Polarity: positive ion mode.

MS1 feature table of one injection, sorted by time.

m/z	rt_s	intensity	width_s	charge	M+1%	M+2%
171.153	1041	8.1e0	5	-	-	-
226.960	1041	3.6e1	4	-	-	-
692.694	1041	3.5e1	4	-	-	-
672.634	1041	3.4e1	9	-	-	-
601.549	1041	2.9e1	8	-	-	-
629.571	1041	2.3e1	4	-	-	-
462.413	1041	6.1e0	4	-	-	-
605.569	1042	3.3e1	6	-	-	-
694.702	1042	2.4e1	3	-	-	-
567.571	1042	3.3e1	8	-	-	-
522.499	1042	3.2e1	12	-	-	-
628.572	1042	3.1e1	4	-	-	-
656.605	1042	3.0e1	2	-	-	-
215.130	1042	2.6e1	8	-	-	-
569.595	1042	2.3e1	6	-	-	-
170.097	1042	8.6e0	8	-	-	-
602.557	1043	4.1e1	3	-	-	-
688.680	1043	3.9e1	7	-	-	-
570.475	1043	2.0e1	5	-	-	-
707.761	1043	9.1e0	3	-	-	-
553.545	1043	4.5e1	4	-	-	-
609.604	1043	3.8e1	5	-	-	-
704.698	1043	3.4e1	4	-	-	-
611.634	1043	2.7e1	4	-	-	-
496.487	1043	2.3e1	10	-	-	-
541.563	1043	1.5e1	4	-	-	-
647.630	1044	2.7e1	5	-	-	-
158.967	1044	2.6e1	2	-	-	-
102.089	1044	2.1e1	4	-	-	-
680.699	1044	3.3e1	5	-	-	-
103.961	1044	2.5e1	12	-	-	-
524.522	1045	3.7e1	8	-	-	-
551.534	1045	3.7e1	3	-	-	-
526.537	1045	3.3e1	4	-	-	-
652.660	1045	4.1e1	6	-	-	-
535.520	1045	2.8e1	4	-	-	-
484.476	1045	1.7e1	8	-	-	-
259.158	1045	1.5e1	5	-	-	-
621.439	1045	1.0e1	4	-	-	-
699.653	1045	1.0e1	5	-	-	-
603.562	1046	3.4e1	14	-	-	-
443.341	1046	2.2e1	3	-	-	-
699.636	1046	2.0e1	6	-	-	-
511.506	1046	1.7e1	7	-	-	-
531.382	1046	1.6e1	7	-	-	-
456.461	1046	9.1e0	4	-	-	-
602.568	1046	4.1e1	3	-	-	-
595.606	1046	3.9e1	5	-	-	-
591.554	1046	3.9e1	6	-	-	-
689.655	1046	2.7e1	6	-	-	-
533.484	1046	1.8e1	5	-	-	-
559.516	1046	1.7e1	5	-	-	-
792.560	1047	4.4e1	3	-	-	-
619.597	1047	3.0e1	5	-	-	-
716.681	1047	2.6e1	6	-	-	-
673.637	1047	2.6e1	6	-	-	-
625.608	1047	2.6e1	4	-	-	-
698.664	1047	2.0e1	4	-	-	-
480.466	1047	8.1e0	7	-	-	-
664.659	1047	4.2e1	7	-	-	-
678.673	1047	4.0e1	6	-	-	-
549.515	1047	3.1e1	5	-	-	-
505.438	1047	1.9e1	5	-	-	-
568.575	1048	4.6e1	11	-	-	-
158.964	1048	2.1e1	3	-	-	-
703.701	1048	2.0e1	5	-	-	-
740.706	1048	1.3e1	9	-	-	-
753.701	1048	9.1e0	5	-	-	-
339.349	1048	2.4e1	6	-	-	-
527.540	1048	1.6e1	5	-	-	-
538.532	1049	4.6e1	15	-	-	-
518.475	1049	1.9e1	6	-	-	-
616.590	1049	4.5e1	3	-	-	-
589.553	1049	3.3e1	6	-	-	-
560.517	1049	3.1e1	8	-	-	-
642.606	1049	2.1e1	5	-	-	-
494.463	1049	2.1e1	4	-	-	-
715.695	1049	1.1e1	3	-	-	-
478.451	1049	1.1e1	6	-	-	-
662.662	1050	4.7e1	7	-	-	-
630.606	1050	3.7e1	5	-	-	-
607.588	1050	3.3e1	3	-	-	-
614.567	1050	3.2e1	6	-	-	-
706.721	1050	2.5e1	4	-	-	-
535.499	1050	2.1e1	3	-	-	-
494.479	1050	1.4e1	6	-	-	-
552.554	1051	4.7e1	6	-	-	-
658.621	1051	3.7e1	10	-	-	-
649.627	1051	3.2e1	4	-	-	-
690.691	1051	3.2e1	11	-	-	-
226.957	1051	3.0e1	6	-	-	-
523.509	1051	2.3e1	7	-	-	-
542.574	1051	2.1e1	10	-	-	-
484.492	1051	1.9e1	6	-	-	-
581.580	1051	3.3e1	5	-	-	-
537.519	1051	2.8e1	5	-	-	-
661.657	1051	2.3e1	4	-	-	-
598.641	1051	1.9e1	3	-	-	-
685.629	1051	1.6e1	6	-	-	-
229.145	1051	1.6e1	12	-	-	-
721.731	1051	1.3e1	6	-	-	-
273.170	1052	4.8e1	7	-	-	-
562.538	1052	4.7e1	8	-	-	-
666.679	1052	4.1e1	6	-	-	-
649.637	1052	2.9e1	4	-	-	-
533.484	1052	2.3e1	6	-	-	-
547.505	1052	2.3e1	6	-	-	-
720.750	1052	2.0e1	5	-	-	-
641.577	1052	1.7e1	4	-	-	-
500.504	1052	1.3e1	4	-	-	-
475.399	1052	8.1e0	7	-	-	-
602.569	1052	4.2e1	8	-	-	-
677.660	1052	2.4e1	8	-	-	-
670.647	1052	2.0e1	5	-	-	-
625.514	1052	1.7e1	7	-	-	-
518.468	1052	1.6e1	5	-	-	-
147.934	1052	7.1e0	4	-	-	-
611.632	1053	3.5e1	3	-	-	-
579.561	1053	2.9e1	4	-	-	-
525.525	1053	2.5e1	6	-	-	-
480.455	1053	1.5e1	7	-	-	-
616.559	1053	4.3e1	4	-	-	-
548.516	1053	3.9e1	8	-	-	-
609.616	1053	3.7e1	3	-	-	-
678.685	1053	3.5e1	2	-	-	-
520.484	1053	2.4e1	4	-	-	-
756.695	1053	1.0e1	3	-	-	-
182.192	1054	4.2e1	6	-	-	-
605.574	1054	3.9e1	5	-	-	-
666.660	1054	3.0e1	5	-	-	-
534.503	1054	2.8e1	8	-	-	-
102.093	1054	2.2e1	14	-	-	-
519.469	1054	1.7e1	7	-	-	-
635.623	1054	3.5e1	4	-	-	-
587.521	1054	2.4e1	8	-	-	-
661.633	1054	2.3e1	4	-	-	-
525.513	1055	2.8e1	5	-	-	-
100.116	1055	2.3e1	4	-	-	-
718.710	1055	2.1e1	3	-	-	-
669.667	1055	9.1e0	3	-	-	-
588.540	1055	3.9e1	10	-	-	-
563.527	1055	3.6e1	18	-	-	-
686.641	1055	2.5e1	5	-	-	-
678.675	1056	3.0e1	4	-	-	-
624.637	1056	4.4e1	3	-	-	-
273.174	1056	4.4e1	6	-	-	-
413.275	1056	4.1e1	4	-	-	-
129.991	1056	3.3e1	7	-	-	-
558.505	1056	1.6e1	4	-	-	-
584.508	1056	1.6e1	6	-	-	-
660.639	1057	4.7e1	6	-	-	-
595.588	1057	2.6e1	4	-	-	-
710.654	1057	1.5e1	5	-	-	-
491.430	1057	1.1e1	4	-	-	-
105.958	1057	4.2e1	10	-	-	-
676.676	1057	3.8e1	4	-	-	-
554.576	1057	3.6e1	3	-	-	-
633.607	1057	2.9e1	6	-	-	-
684.637	1057	2.5e1	3	-	-	-
509.488	1057	1.8e1	8	-	-	-
607.600	1058	3.9e1	5	-	-	-
587.534	1058	2.7e1	5	-	-	-
326.889	1058	2.4e1	4	-	-	-
229.142	1058	1.5e1	4	-	-	-
614.559	1058	2.8e1	4	-	-	-
646.620	1059	4.6e1	3	-	-	-
576.546	1059	4.3e1	6	-	-	-
554.562	1059	3.8e1	8	-	-	-
401.943	1059	2.7e1	10	-	-	-
605.906	1059	2.5e1	6	-	-	-
870.786	1059	2.3e1	4	-	-	-
696.646	1059	2.2e1	12	-	-	-
1006.756	1059	1.8e1	6	-	-	-
809.863	1059	1.7e1	4	-	-	-
802.790	1059	3.0e1	3	-	-	-
877.839	1059	1.8e1	4	-	-	-
713.628	1059	1.3e1	5	-	-	-
124.085	1059	8.5e0	3	-	-	-
551.536	1060	3.0e1	6	-	-	-
506.473	1060	1.8e1	3	-	-	-
683.664	1060	1.4e1	5	-	-	-
1110.799	1060	8.1e0	4	-	-	-
674.658	1060	4.0e1	7	-	-	-
589.543	1060	3.4e1	10	-	-	-
1215.772	1060	2.9e1	3	-	-	-
673.640	1060	2.2e1	4	-	-	-
741.874	1060	2.1e1	8	-	-	-
726.667	1060	1.9e1	6	-	-	-
766.747	1060	1.4e1	3	-	-	-
574.541	1061	3.3e1	5	-	-	-
666.698	1061	3.3e1	4	-	-	-
734.792	1061	2.9e1	5	-	-	-
129.993	1061	3.2e1	9	-	-	-
661.643	1061	2.5e1	5	-	-	-
520.495	1061	2.4e1	8	-	-	-
197.985	1061	1.5e1	10	-	-	-
693.733	1061	1.4e1	4	-	-	-
504.455	1061	1.3e1	4	-	-	-
702.869	1062	4.2e1	5	-	-	-
609.456	1062	3.8e1	4	-	-	-
